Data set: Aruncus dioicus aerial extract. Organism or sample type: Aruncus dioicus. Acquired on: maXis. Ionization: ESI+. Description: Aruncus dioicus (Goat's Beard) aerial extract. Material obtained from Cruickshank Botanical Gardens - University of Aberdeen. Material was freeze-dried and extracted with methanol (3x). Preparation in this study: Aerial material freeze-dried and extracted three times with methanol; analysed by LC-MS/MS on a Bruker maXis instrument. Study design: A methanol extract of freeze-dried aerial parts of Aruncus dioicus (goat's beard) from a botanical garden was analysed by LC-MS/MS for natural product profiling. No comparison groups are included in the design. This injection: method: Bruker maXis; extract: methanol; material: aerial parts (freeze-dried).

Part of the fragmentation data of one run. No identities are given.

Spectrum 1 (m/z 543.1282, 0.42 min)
	112.895, 1
	114.893, 1
	127.039, 1
	143.018, 1
	145.050, 1
	155.019, 1
	157.036, 1
	173.030, 1
	205.055, 1
	223.067, 2
	245.050, 2
	265.077, 4
	275.061, 1
	287.046, 1
	295.087, 1
	296.066, 1
	325.099, 2
	361.037, 1
	362.097, 3
	363.103, 1
	365.096, 1
	367.106, 1
	381.080, 7
	382.084, 1
	383.078, 1
	409.103, 1
	410.105, 1
	543.132, 100

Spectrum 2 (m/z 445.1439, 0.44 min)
	97.028, 45
	98.975, 22
	104.071, 88
	106.049, 56
	112.896, 72
	114.893, 38
	125.023, 35
	127.039, 35
	133.061, 21
	143.018, 41
	145.050, 54
	155.019, 25
	157.034, 15
	167.018, 15
	173.029, 15
	185.030, 17
	223.066, 35
	225.112, 23
	238.106, 26
	251.062, 16
	264.076, 58
	265.081, 23
	273.082, 64
	274.088, 100
	286.129, 28
	355.116, 17
	397.120, 20
	425.116, 22

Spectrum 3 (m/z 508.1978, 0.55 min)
	97.029, 4
	103.054, 6
	107.047, 4
	120.080, 92
	121.084, 7
	122.080, 3
	132.101, 7
	133.060, 14
	166.086, 100
	167.089, 8
	183.086, 8

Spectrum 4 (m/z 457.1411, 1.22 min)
	95.049, 7
	96.044, 6
	117.034, 10
	122.060, 13
	133.061, 14
	134.060, 8
	135.044, 15
	136.040, 6
	145.028, 16
	150.055, 5
	152.033, 8
	163.039, 67
	164.043, 6
	166.050, 6
	177.067, 6
	179.082, 13
	194.046, 10
	197.092, 13
	211.071, 100
	212.075, 12
	223.071, 11
	241.082, 35
	396.014, 12
	403.114, 8
	421.126, 16
	422.129, 5
	439.134, 8
	455.190, 7

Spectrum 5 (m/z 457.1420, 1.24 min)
	95.049, 6
	108.044, 4
	109.028, 5
	117.033, 8
	122.060, 11
	133.061, 10
	134.059, 9
	135.044, 15
	136.039, 8
	145.028, 10
	147.044, 7
	152.034, 7
	163.038, 75
	164.042, 8
	166.050, 5
	179.081, 12
	194.044, 8
	197.092, 11
	211.071, 100
	212.074, 5
	223.072, 11
	241.082, 33
	259.092, 9
	277.103, 6
	396.013, 12
	421.124, 19
	439.135, 5
	455.189, 5

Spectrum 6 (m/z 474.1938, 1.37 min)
	97.028, 14
	103.054, 17
	104.070, 53
	105.070, 14
	116.071, 9
	121.064, 17
	122.080, 12
	127.039, 9
	131.048, 9
	132.066, 9
	133.063, 14
	135.044, 9
	135.080, 10
	145.049, 13
	149.060, 43
	160.097, 14
	163.039, 31
	163.075, 13
	177.055, 29
	181.085, 23
	191.070, 35
	209.081, 32
	266.138, 13
	283.130, 9
	312.145, 60
	313.142, 22
	314.160, 53
	474.197, 100

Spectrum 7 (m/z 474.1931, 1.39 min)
	97.028, 10
	103.054, 14
	104.070, 45
	105.071, 9
	116.070, 7
	121.064, 16
	122.080, 13
	127.037, 8
	133.062, 7
	145.049, 6
	149.059, 29
	159.044, 9
	160.096, 8
	163.038, 22
	163.075, 13
	177.054, 37
	181.086, 25
	191.070, 36
	209.081, 38
	266.138, 24
	282.133, 6
	291.003, 7
	312.144, 79
	313.142, 19
	314.160, 41
	316.139, 7
	316.173, 11
	474.196, 100

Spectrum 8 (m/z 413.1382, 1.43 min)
	117.033, 3
	122.081, 4
	127.039, 4
	135.044, 5
	145.028, 4
	147.043, 12
	149.021, 3
	163.039, 17
	163.074, 3
	168.065, 7
	169.047, 4
	181.085, 9
	182.083, 4
	195.103, 6
	198.075, 4
	212.093, 3
	213.113, 4
	234.097, 4
	311.075, 4
	339.139, 4
	342.091, 7
	343.100, 6
	383.094, 8
	383.131, 3
	384.099, 3
	394.149, 5
	396.128, 3
	413.141, 100

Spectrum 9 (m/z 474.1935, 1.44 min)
	97.027, 19
	103.054, 8
	104.070, 44
	114.091, 18
	116.070, 9
	118.086, 10
	121.064, 31
	122.081, 14
	127.039, 9
	131.049, 10
	145.027, 12
	149.058, 41
	159.044, 17
	160.097, 14
	163.038, 28
	163.075, 22
	177.054, 47
	181.086, 45
	191.070, 40
	209.080, 47
	263.056, 9
	266.137, 8
	312.144, 57
	313.144, 10
	314.160, 43
	315.162, 13
	316.176, 20
	474.196, 100

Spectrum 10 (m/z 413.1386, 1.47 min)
	107.084, 4
	117.033, 3
	119.049, 5
	122.081, 4
	127.038, 3
	135.043, 4
	135.081, 3
	145.028, 3
	147.044, 15
	163.039, 16
	163.075, 6
	168.066, 3
	169.048, 3
	181.086, 13
	182.083, 4
	195.102, 5
	198.076, 4
	212.090, 3
	230.101, 3
	234.097, 4
	248.113, 5
	311.075, 3
	339.143, 4
	342.093, 3
	343.099, 6
	383.095, 9
	394.151, 5
	413.142, 100

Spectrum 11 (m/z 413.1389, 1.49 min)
	97.027, 5
	105.069, 3
	107.085, 3
	117.033, 4
	119.049, 6
	122.081, 5
	125.046, 4
	127.038, 4
	135.044, 3
	145.029, 3
	147.044, 17
	163.039, 17
	163.076, 3
	179.069, 3
	180.065, 3
	181.087, 6
	182.082, 3
	195.102, 6
	234.097, 4
	248.114, 4
	311.073, 4
	339.141, 5
	342.091, 5
	343.099, 5
	383.094, 8
	394.149, 11
	400.231, 3
	413.142, 100

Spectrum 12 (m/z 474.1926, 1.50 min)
	97.028, 6
	103.054, 6
	104.071, 45
	121.064, 14
	122.081, 100
	131.048, 4
	145.028, 4
	145.048, 4
	149.059, 16
	159.045, 5
	163.039, 14
	163.076, 10
	167.069, 4
	177.055, 14
	181.086, 14
	191.070, 28
	209.081, 20
	210.083, 3
	266.138, 5
	312.144, 18
	313.145, 4
	314.161, 32
	315.165, 6
	474.198, 36

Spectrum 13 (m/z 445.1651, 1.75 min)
	117.033, 3
	122.081, 3
	135.044, 5
	141.055, 3
	145.028, 5
	150.091, 3
	163.039, 17
	164.042, 3
	177.055, 2
	181.086, 3
	196.097, 6
	226.108, 3
	244.119, 3
	262.129, 7
	282.134, 3
	284.149, 3
	378.155, 2
	387.126, 60
	388.129, 10
	389.133, 2
	406.149, 2
	424.160, 11
	425.163, 2
	441.173, 13
	442.177, 5
	443.152, 3
	443.179, 2
	445.168, 100

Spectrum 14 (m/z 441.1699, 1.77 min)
	109.028, 4
	111.044, 5
	112.038, 3
	117.033, 7
	118.086, 6
	127.039, 5
	135.043, 7
	141.054, 100
	142.058, 8
	145.028, 12
	150.091, 5
	163.039, 39
	164.042, 5
	171.065, 17
	177.054, 5
	181.085, 4
	187.060, 6
	196.097, 13
	203.091, 32
	204.095, 5
	244.118, 7
	262.129, 15
	378.154, 5
	387.126, 35
	424.160, 24
	425.163, 5
	439.157, 9
	441.173, 86

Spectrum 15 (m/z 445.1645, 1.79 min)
	117.034, 4
	118.086, 13
	122.080, 3
	135.044, 8
	141.053, 4
	145.028, 11
	150.091, 7
	163.038, 27
	164.042, 5
	177.055, 4
	181.084, 3
	196.096, 16
	226.107, 5
	244.118, 3
	251.089, 3
	262.129, 14
	284.150, 3
	378.155, 4
	387.126, 54
	388.128, 11
	406.150, 5
	424.160, 14
	425.163, 6
	441.173, 34
	442.176, 17
	443.151, 6
	443.174, 4
	445.168, 100

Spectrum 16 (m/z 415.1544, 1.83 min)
	151.038, 1
	163.038, 3
	303.086, 5
	339.141, 15
	340.144, 2
	371.167, 6
	413.141, 44
	415.157, 100

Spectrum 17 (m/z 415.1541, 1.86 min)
	339.141, 8
	371.167, 3
	413.141, 100
	415.157, 52

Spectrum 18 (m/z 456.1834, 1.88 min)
	96.044, 8
	97.027, 4
	112.039, 6
	114.054, 4
	117.033, 10
	125.047, 5
	132.102, 22
	135.044, 18
	137.096, 7
	144.101, 4
	145.028, 20
	163.038, 100
	164.042, 7
	164.106, 8
	181.086, 4
	194.118, 9
	210.112, 31
	211.115, 4
	212.128, 6
	240.123, 31
	258.134, 15
	276.144, 48
	277.148, 8
	344.990, 4
	392.170, 8
	438.175, 67
	439.179, 16
	456.188, 5

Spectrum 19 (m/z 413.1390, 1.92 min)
	115.075, 1
	137.096, 8
	138.100, 1
	139.075, 4
	155.106, 1
	157.086, 3
	181.086, 1
	213.112, 2
	339.141, 4
	340.144, 1
	344.990, 2
	371.168, 2
	409.183, 1
	410.186, 2
	411.162, 1
	411.195, 1
	413.142, 100

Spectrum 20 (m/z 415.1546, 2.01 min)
	97.065, 1
	105.069, 1
	135.080, 2
	144.958, 1
	158.973, 1
	163.076, 2
	168.957, 1
	181.085, 1
	234.990, 1
	294.018, 1
	308.034, 1
	339.141, 14
	340.145, 2
	344.991, 1
	371.168, 3
	397.110, 1
	413.141, 22
	413.268, 1
	415.157, 100

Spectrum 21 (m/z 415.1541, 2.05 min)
	105.070, 1
	107.048, 1
	107.085, 1
	117.070, 1
	135.081, 1
	139.075, 1
	144.958, 1
	158.973, 1
	163.075, 2
	169.966, 1
	181.086, 1
	215.972, 1
	270.019, 1
	294.019, 2
	295.023, 1
	307.025, 1
	308.033, 1
	312.029, 1
	339.141, 13
	340.144, 2
	341.156, 1
	344.990, 1
	371.168, 4
	378.040, 1
	396.050, 1
	413.141, 16
	413.265, 1
	415.157, 100

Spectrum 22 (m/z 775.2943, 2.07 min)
	213.113, 4
	231.123, 3
	339.142, 19
	340.144, 3
	371.167, 5
	383.131, 20
	384.135, 3
	413.142, 15
	414.061, 6
	415.157, 100
	416.161, 20
	417.172, 11

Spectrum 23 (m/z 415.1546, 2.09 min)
	97.028, 2
	105.069, 2
	127.039, 1
	133.049, 2
	144.957, 2
	145.049, 5
	163.039, 1
	163.060, 2
	163.075, 2
	215.972, 1
	252.006, 1
	294.018, 2
	339.142, 14
	340.144, 3
	371.168, 2
	397.110, 1
	413.142, 35
	413.180, 1
	413.266, 2
	415.157, 100

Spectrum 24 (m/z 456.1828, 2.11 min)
	96.045, 8
	97.028, 5
	99.044, 8
	112.039, 6
	117.033, 9
	122.081, 8
	123.044, 5
	125.047, 10
	132.102, 13
	135.044, 23
	145.028, 28
	163.039, 100
	164.040, 8
	177.054, 7
	181.086, 5
	194.117, 7
	210.112, 32
	212.129, 8
	230.139, 5
	240.123, 13
	258.134, 21
	276.145, 56
	392.173, 9
	420.165, 23
	421.172, 6
	438.176, 46
	439.179, 10
	456.187, 6

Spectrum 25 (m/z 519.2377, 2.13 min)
	104.070, 4
	109.028, 3
	111.044, 3
	113.023, 4
	117.034, 3
	122.081, 27
	127.039, 3
	129.056, 4
	135.044, 8
	145.029, 10
	163.038, 53
	164.042, 7
	181.086, 4
	275.075, 3
	279.065, 4
	285.077, 4
	295.060, 3
	297.076, 4
	305.065, 3
	313.071, 3
	314.138, 3
	327.084, 3
	335.095, 8
	341.139, 7
	362.161, 3
	517.187, 4
	517.226, 18
	519.241, 100

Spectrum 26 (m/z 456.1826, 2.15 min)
	97.028, 10
	99.044, 7
	112.039, 8
	117.033, 14
	120.043, 5
	125.047, 21
	132.101, 14
	135.043, 26
	145.028, 22
	145.049, 6
	163.038, 100
	164.042, 11
	177.055, 9
	181.086, 6
	194.116, 11
	210.113, 19
	211.115, 5
	222.111, 7
	240.124, 17
	253.106, 5
	258.133, 16
	276.144, 34
	277.146, 5
	392.170, 10
	420.165, 35
	421.169, 10
	438.176, 49
	439.179, 9

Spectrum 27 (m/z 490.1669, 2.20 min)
	120.080, 7
	130.065, 3
	132.081, 4
	135.044, 4
	145.028, 3
	163.039, 24
	166.086, 6
	244.097, 5
	274.108, 6
	292.118, 5
	310.129, 12
	472.161, 12
	473.163, 4
	487.215, 100
	488.218, 26

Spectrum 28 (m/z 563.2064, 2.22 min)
	295.060, 25
	307.060, 15
	308.066, 7
	309.075, 8
	321.076, 19
	325.070, 25
	333.076, 9
	335.091, 8
	337.071, 20
	349.070, 18
	351.087, 14
	361.071, 11
	363.086, 9
	379.081, 19
	391.082, 11
	409.092, 13
	427.102, 22
	445.113, 11
	457.113, 8
	469.113, 13
	481.113, 10
	493.114, 8
	499.124, 17
	511.123, 21
	529.134, 28
	547.145, 37
	548.148, 11
	563.210, 100

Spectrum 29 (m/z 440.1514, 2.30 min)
	98.060, 9
	99.044, 100
	100.047, 5
	116.070, 10
	135.043, 7
	145.028, 4
	163.039, 20
	278.123, 20
	279.086, 42
	280.090, 7
	440.155, 5

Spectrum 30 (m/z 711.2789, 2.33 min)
	122.080, 6
	127.038, 6
	135.081, 4
	135.116, 8
	145.028, 5
	147.044, 4
	153.053, 6
	163.039, 28
	181.086, 7
	183.101, 9
	213.113, 16
	214.116, 7
	284.035, 5
	355.173, 30
	367.137, 100
	368.141, 21
	369.139, 6
	383.132, 11
	386.217, 5
	397.147, 92
	398.149, 18
	411.074, 6
	415.154, 5
	429.085, 7
	707.215, 7
	708.220, 4
	709.231, 6
	709.264, 6

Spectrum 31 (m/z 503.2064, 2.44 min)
	99.043, 3
	108.044, 100
	109.047, 5
	126.055, 8
	135.044, 6
	145.028, 6
	163.039, 39
	244.098, 6
	288.087, 14
	289.072, 3
	324.108, 5
	333.080, 4
	471.184, 5
	485.200, 5
	503.210, 38

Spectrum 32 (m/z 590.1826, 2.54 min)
	98.060, 6
	106.065, 10
	107.048, 5
	117.033, 8
	122.081, 6
	134.060, 27
	135.044, 13
	145.028, 16
	148.075, 10
	163.039, 91
	164.042, 8
	176.070, 50
	177.073, 5
	182.081, 7
	194.081, 100
	195.084, 10
	212.092, 7
	374.123, 44
	375.126, 9
	392.134, 9
	410.144, 28
	411.147, 6
	428.155, 4
	554.165, 15
	555.168, 4
	572.175, 37
	573.179, 11
	590.186, 49

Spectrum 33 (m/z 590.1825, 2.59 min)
	98.059, 5
	106.065, 10
	107.049, 5
	117.033, 7
	134.060, 25
	135.044, 13
	145.028, 16
	148.075, 9
	163.039, 91
	164.042, 8
	164.071, 4
	176.070, 47
	177.074, 5
	182.081, 7
	194.081, 100
	195.085, 10
	212.092, 8
	374.123, 43
	375.127, 9
	392.134, 8
	410.144, 26
	411.148, 5
	428.155, 3
	554.166, 15
	555.169, 4
	572.176, 33
	573.179, 11
	590.187, 49

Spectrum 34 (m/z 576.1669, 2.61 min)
	106.065, 7
	107.049, 7
	117.033, 7
	122.060, 4
	125.047, 9
	134.060, 21
	135.044, 15
	136.075, 29
	138.055, 4
	145.028, 12
	163.039, 73
	164.042, 7
	168.066, 7
	180.065, 100
	181.069, 10
	194.081, 6
	198.076, 13
	234.098, 4
	360.108, 32
	361.111, 5
	378.119, 5
	396.129, 22
	397.134, 5
	540.149, 8
	554.167, 5
	558.161, 16
	559.164, 5
	576.170, 9

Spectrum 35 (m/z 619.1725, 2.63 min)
	106.065, 16
	107.049, 9
	121.076, 6
	126.055, 6
	133.061, 8
	134.060, 57
	135.044, 8
	136.039, 7
	136.075, 11
	145.028, 8
	149.071, 10
	162.055, 5
	163.039, 51
	177.066, 60
	178.050, 20
	179.081, 71
	180.085, 6
	206.045, 8
	211.071, 10
	223.071, 79
	224.076, 11
	241.082, 11
	403.114, 100
	404.117, 19
	421.125, 7
	439.134, 10
	589.180, 5
	601.166, 8

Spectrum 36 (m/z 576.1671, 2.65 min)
	117.033, 5
	125.047, 18
	134.060, 6
	135.043, 8
	136.076, 41
	137.079, 4
	145.028, 8
	152.070, 5
	163.039, 58
	164.042, 5
	168.066, 6
	180.065, 100
	181.069, 9
	194.081, 4
	198.076, 13
	360.108, 21
	361.112, 6
	378.117, 6
	396.129, 18
	554.165, 3
	558.160, 6
	576.171, 3

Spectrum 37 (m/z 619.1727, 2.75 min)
	106.064, 15
	107.049, 10
	126.054, 8
	133.061, 7
	134.060, 56
	135.044, 7
	136.039, 7
	136.075, 11
	145.028, 7
	149.071, 11
	163.039, 50
	177.066, 58
	178.050, 24
	178.069, 6
	179.081, 72
	180.085, 7
	206.044, 7
	211.071, 10
	223.071, 89
	224.076, 11
	241.082, 12
	319.079, 30
	320.082, 7
	403.114, 100
	404.117, 18
	421.124, 6
	439.135, 8
	601.166, 9

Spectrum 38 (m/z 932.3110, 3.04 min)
	117.033, 4
	135.044, 4
	145.028, 6
	163.039, 100
	164.042, 9
	428.191, 8
	446.201, 5
	474.140, 6
	590.223, 5
	591.227, 4
	608.232, 3
	932.318, 100

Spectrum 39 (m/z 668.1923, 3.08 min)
	107.049, 29
	117.033, 6
	120.044, 53
	125.047, 17
	135.044, 9
	136.076, 6
	145.028, 14
	148.039, 15
	148.076, 5
	163.039, 100
	164.042, 8
	165.054, 6
	166.050, 75
	182.081, 5
	260.092, 5
	272.092, 24
	273.096, 5
	290.102, 15
	452.134, 37
	453.137, 8
	470.144, 8
	488.155, 21
	604.180, 5
	632.176, 22
	633.179, 8
	650.187, 32
	651.190, 12
	668.198, 12

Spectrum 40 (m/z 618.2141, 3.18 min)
	117.034, 5
	120.044, 61
	125.047, 18
	135.044, 11
	145.028, 15
	148.039, 11
	163.039, 85
	164.042, 8
	164.106, 6
	166.050, 9
	176.107, 8
	178.123, 11
	194.118, 11
	210.113, 6
	222.113, 100
	223.116, 14
	240.123, 13
	402.155, 46
	403.158, 11
	420.165, 12
	438.176, 28
	439.179, 6
	554.202, 9
	582.196, 21
	583.200, 7
	600.207, 26
	601.211, 7
	618.218, 17

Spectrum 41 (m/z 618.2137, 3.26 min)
	117.033, 7
	120.044, 62
	125.047, 23
	135.044, 11
	145.028, 16
	148.039, 11
	163.039, 94
	164.042, 8
	164.107, 8
	166.050, 9
	176.107, 7
	178.122, 12
	194.117, 13
	210.112, 7
	222.112, 100
	223.116, 14
	240.123, 15
	402.155, 58
	403.157, 13
	420.165, 14
	438.175, 34
	439.179, 7
	554.202, 9
	582.197, 25
	583.200, 8
	600.207, 32
	601.210, 9
	618.218, 16

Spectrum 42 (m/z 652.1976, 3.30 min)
	117.033, 7
	120.044, 17
	120.080, 9
	125.047, 21
	132.081, 7
	135.044, 13
	145.028, 14
	163.039, 100
	164.042, 9
	166.086, 7
	171.080, 5
	210.091, 21
	228.102, 5
	244.096, 5
	256.097, 74
	257.100, 13
	274.107, 17
	436.139, 47
	437.142, 14
	454.149, 12
	472.160, 31
	473.163, 8
	588.187, 7
	616.181, 23
	617.184, 6
	634.192, 32
	635.195, 12
	652.203, 7

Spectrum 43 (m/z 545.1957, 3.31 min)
	107.086, 2
	122.080, 2
	135.045, 1
	137.059, 1
	147.043, 2
	163.038, 9
	163.077, 1
	164.042, 1
	177.054, 1
	181.086, 2
	187.060, 1
	269.077, 1
	285.072, 2
	353.137, 1
	355.081, 2
	358.984, 2
	365.120, 4
	366.127, 2
	383.147, 10
	384.149, 2
	403.137, 1
	447.127, 2
	541.132, 4
	542.132, 1
	543.109, 4
	543.147, 7
	543.184, 1
	545.199, 100

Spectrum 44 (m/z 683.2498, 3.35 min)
	135.044, 9
	145.029, 14
	163.039, 99
	163.075, 18
	164.042, 10
	177.091, 10
	181.085, 13
	182.093, 9
	213.091, 10
	219.101, 14
	267.138, 12
	295.133, 15
	323.127, 11
	341.138, 51
	342.142, 11
	355.154, 11
	359.149, 71
	360.152, 19
	383.149, 12
	401.159, 100
	402.162, 24
	443.172, 14
	485.179, 11
	504.187, 10
	521.201, 17
	633.185, 9
	666.217, 17
	679.294, 13

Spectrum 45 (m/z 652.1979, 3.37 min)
	117.033, 7
	120.044, 11
	120.080, 11
	125.047, 23
	132.080, 7
	135.044, 14
	145.028, 16
	163.039, 100
	164.042, 10
	166.086, 6
	171.080, 6
	210.091, 22
	228.102, 8
	244.097, 7
	256.097, 80
	257.101, 12
	274.108, 20
	436.138, 51
	437.143, 14
	454.150, 12
	472.160, 33
	473.163, 10
	588.186, 7
	616.181, 25
	617.184, 8
	634.192, 34
	635.194, 12
	652.201, 11

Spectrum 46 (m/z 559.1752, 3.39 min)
	97.028, 4
	107.084, 3
	117.034, 4
	131.049, 5
	135.044, 5
	136.048, 4
	137.097, 5
	139.074, 3
	140.067, 4
	145.028, 7
	163.039, 67
	163.075, 9
	164.042, 15
	181.086, 7
	185.040, 3
	194.081, 16
	195.083, 6
	217.046, 3
	365.120, 100
	366.125, 19
	395.240, 21
	396.243, 5
	397.254, 4
	557.292, 76
	559.178, 99

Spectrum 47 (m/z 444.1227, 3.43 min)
	99.043, 85
	107.048, 7
	108.088, 4
	111.081, 4
	122.079, 5
	132.958, 6
	149.022, 4
	149.043, 3
	159.068, 4
	163.038, 26
	163.074, 4
	164.042, 7
	166.048, 4
	197.085, 4
	235.091, 5
	256.079, 4
	279.085, 7
	283.064, 6
	293.037, 6
	301.069, 69
	301.097, 4
	302.073, 8
	333.077, 6
	440.227, 4
	441.244, 22
	441.299, 7
	442.249, 4
	444.126, 100

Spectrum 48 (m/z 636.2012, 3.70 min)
	117.033, 10
	119.049, 8
	120.044, 17
	120.080, 12
	125.046, 25
	132.081, 12
	135.045, 12
	145.028, 10
	147.044, 68
	163.039, 100
	164.042, 10
	198.091, 10
	210.091, 20
	256.097, 85
	257.101, 16
	274.108, 25
	420.145, 7
	436.139, 48
	437.142, 15
	456.164, 33
	457.169, 9
	472.161, 8
	572.191, 9
	600.186, 31
	601.190, 15
	618.197, 50
	619.199, 11
	636.208, 15

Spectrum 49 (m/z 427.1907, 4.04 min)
	117.092, 4
	122.080, 2
	123.116, 2
	136.975, 2
	149.022, 2
	163.039, 5
	175.134, 2
	185.041, 4
	203.052, 2
	265.141, 65
	266.145, 7
	287.036, 4
	289.055, 3
	397.113, 2
	423.243, 2
	425.158, 2
	425.178, 8
	427.194, 100

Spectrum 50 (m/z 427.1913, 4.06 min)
	117.091, 6
	175.132, 4
	185.042, 8
	265.141, 92
	266.144, 14
	287.037, 3
	289.054, 4
	425.177, 5
	427.194, 100

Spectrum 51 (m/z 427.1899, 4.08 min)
	104.070, 3
	105.070, 5
	117.090, 19
	119.086, 4
	128.964, 4
	129.070, 3
	144.063, 5
	163.038, 6
	182.095, 3
	185.041, 5
	187.113, 3
	231.986, 3
	265.141, 91
	266.145, 13
	267.145, 3
	287.038, 4
	337.105, 3
	370.151, 3
	425.109, 3
	425.155, 3
	425.179, 5
	425.213, 4
	425.247, 3
	427.194, 100
